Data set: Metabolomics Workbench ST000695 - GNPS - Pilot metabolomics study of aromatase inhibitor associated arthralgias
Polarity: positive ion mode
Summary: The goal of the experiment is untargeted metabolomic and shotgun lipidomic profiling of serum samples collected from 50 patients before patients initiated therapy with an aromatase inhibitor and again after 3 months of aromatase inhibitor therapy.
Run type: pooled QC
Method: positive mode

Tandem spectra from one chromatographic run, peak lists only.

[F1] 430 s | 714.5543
293.286: 5 / 337.273: 100 / 378.276: 51 / 441.320: 7 / 460.282: 6 / 551.500: 12 / 573.522: 32 / 696.523: 5

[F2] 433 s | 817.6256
184.073: 12 / 185.076: 3 / 186.077: 2 / 506.368: 2 / 634.515: 1 / 675.427: 2 / 758.526: 2 / 758.570: 2 / 759.565: 24 / 759.620: 5 / 786.596: 3 / 787.584: 2 / 788.616: 2 / 810.583: 1 / 813.608: 2 / 814.643: 1 / 815.007: 1 / 817.624: 100

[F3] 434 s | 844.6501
184.073: 11 / 786.596: 100 / 844.645: 19

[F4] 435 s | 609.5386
311.258: 14 / 312.259: 14 / 337.273: 12 / 338.276: 18 / 573.478: 5 / 574.487: 100 / 592.500: 12

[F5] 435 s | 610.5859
59.063: 18 / 264.266: 2 / 311.255: 1 / 312.261: 3 / 313.265: 1 / 338.272: 2 / 339.278: 2 / 355.069: 1 / 534.513: 2 / 534.528: 1 / 552.543: 1 / 574.485: 1 / 575.492: 22 / 593.502: 3 / 610.584: 100

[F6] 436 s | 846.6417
184.073: 18 / 787.595: 10 / 788.602: 82 / 846.634: 100

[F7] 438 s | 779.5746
184.072: 3 / 386.275: 2 / 387.278: 3 / 388.284: 2 / 389.302: 4 / 390.307: 7 / 391.282: 2 / 637.550: 4 / 638.554: 38 / 721.591: 12 / 779.570: 100

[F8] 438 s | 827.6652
184.073: 100 / 185.078: 5 / 524.370: 5 / 647.600: 5 / 769.580: 17 / 809.638: 5 / 812.617: 68 / 813.624: 12 / 820.633: 7 / 824.613: 20 / 825.614: 18

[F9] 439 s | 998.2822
223.065: 1 / 267.006: 2 / 281.049: 4 / 297.080: 1 / 299.065: 1 / 341.018: 5 / 355.068: 17 / 359.026: 1 / 371.099: 17 / 415.032: 1 / 429.085: 12 / 445.119: 12 / 503.106: 6 / 519.131: 2 / 725.163: 1 / 947.221: 1 / 963.238: 10 / 998.281: 100

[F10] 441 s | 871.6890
184.073: 11 / 812.611: 7 / 813.614: 100

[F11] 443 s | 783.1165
184.073: 100 / 599.553: 23 / 723.545: 32 / 725.510: 5 / 762.597: 29

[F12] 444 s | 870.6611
184.073: 11 / 812.613: 100 / 870.655: 22
